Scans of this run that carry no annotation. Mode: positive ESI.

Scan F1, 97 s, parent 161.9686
<peaks>
55.9713; 15,
56.9649; 100,
57.0056; 6,
59.9519; 54,
60.9589; 51,
71.0166; 10,
71.9504; 51,
75.9373; 50,
79.9415; 51,
81.9367; 9,
84.9577; 51,
98.9403; 50,
100.9525; 36,
104.9385; 44
</peaks>

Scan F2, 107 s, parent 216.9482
<peaks>
56.9637; 90,
60.9570; 9,
71.9508; 55,
80.9481; 7,
80.9657; 10,
84.9581; 100,
86.9622; 6,
98.9756; 10,
100.9186; 10,
110.9745; 6,
112.9198; 6,
134.9971; 6,
148.9439; 6,
184.9073; 6
</peaks>

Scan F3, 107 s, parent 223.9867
<peaks>
84.9580; 40,
84.9794; 29,
98.9758; 100,
99.9779; 98,
100.9747; 26,
108.9611; 30,
116.9862; 27,
126.9706; 33,
138.9703; 47,
154.9650; 36,
155.9672; 42,
182.9596; 64,
184.9580; 49,
196.9079; 27
</peaks>

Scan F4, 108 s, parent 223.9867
<peaks>
64.9721; 29,
80.9666; 52,
82.9825; 31,
98.9759; 100,
99.9773; 33,
100.9740; 19,
100.9900; 13,
108.9641; 16,
110.9583; 16,
116.9865; 21,
117.9870; 25,
126.9725; 17,
135.0002; 16,
153.0063; 21
</peaks>

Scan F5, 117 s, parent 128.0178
<peaks>
56.9640; 29,
66.0178; 9,
68.9810; 100,
69.0164; 5,
69.0554; 6,
69.9814; 12,
70.9795; 8,
82.0129; 24,
84.9576; 6,
86.9917; 26,
87.9940; 14,
88.9884; 15,
100.0215; 5,
105.0012; 17
</peaks>

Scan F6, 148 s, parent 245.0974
<peaks>
82.0251; 89,
96.0129; 92,
98.9503; 93,
111.0743; 29,
113.0059; 89,
128.9667; 89,
140.0876; 91,
162.0522; 90,
167.8277; 28,
194.8790; 92,
201.0056; 90,
226.8167; 31,
228.8414; 66,
234.0910; 100
</peaks>

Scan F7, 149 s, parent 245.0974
<peaks>
81.0998; 25,
81.9874; 99,
82.0186; 3,
82.0407; 4,
98.9746; 80,
99.0100; 3,
113.8720; 16,
114.9545; 100,
114.9984; 7,
160.9029; 100,
160.9624; 5,
170.0888; 52
</peaks>

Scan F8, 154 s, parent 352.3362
<peaks>
59.0303; 100,
75.0257; 12,
77.0409; 34,
84.9570; 11,
99.0140; 11,
123.0374; 11,
127.8872; 11,
132.0394; 10,
155.0476; 11,
176.9008; 11,
177.0701; 11,
208.0122; 11,
246.1070; 10,
270.0740; 11
</peaks>

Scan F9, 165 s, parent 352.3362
<peaks>
57.0675; 14,
59.0297; 73,
73.0458; 100,
75.0239; 26,
83.0838; 15,
88.0654; 14,
91.0557; 23,
105.0714; 28,
125.1293; 24,
195.9126; 14,
201.9033; 15,
238.0478; 15,
266.9971; 15,
337.0901; 15
</peaks>

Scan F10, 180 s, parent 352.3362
<peaks>
59.0304; 100,
61.0087; 18,
73.0464; 66,
75.0259; 30,
75.0481; 18,
99.0630; 34,
113.0760; 29,
212.8828; 18,
231.2117; 17,
241.0444; 17,
246.8277; 18,
247.9404; 17,
250.9104; 17,
309.2902; 17
</peaks>

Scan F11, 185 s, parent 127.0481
<peaks>
55.9336; 88,
55.9658; 5,
56.0491; 51,
56.9639; 44,
57.9336; 100,
57.9673; 4,
58.9418; 51,
70.0626; 45,
70.9392; 53
</peaks>

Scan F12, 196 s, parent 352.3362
<peaks>
55.0545; 20,
59.0302; 100,
73.0452; 82,
75.0247; 40,
91.0568; 19,
99.0614; 40,
123.1126; 20,
146.0574; 20,
184.1515; 22,
205.0415; 20,
208.1152; 20,
224.8843; 19,
255.2458; 20,
336.8345; 20
</peaks>

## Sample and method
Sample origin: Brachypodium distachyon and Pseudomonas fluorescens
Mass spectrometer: 6520 Quadrupole Time-of-Flight LC/MS
Study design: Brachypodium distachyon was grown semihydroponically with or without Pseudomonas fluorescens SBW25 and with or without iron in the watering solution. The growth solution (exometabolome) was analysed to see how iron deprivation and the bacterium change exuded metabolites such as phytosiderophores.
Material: plant growth solution
Strain: Bd21 and SBW25
Study: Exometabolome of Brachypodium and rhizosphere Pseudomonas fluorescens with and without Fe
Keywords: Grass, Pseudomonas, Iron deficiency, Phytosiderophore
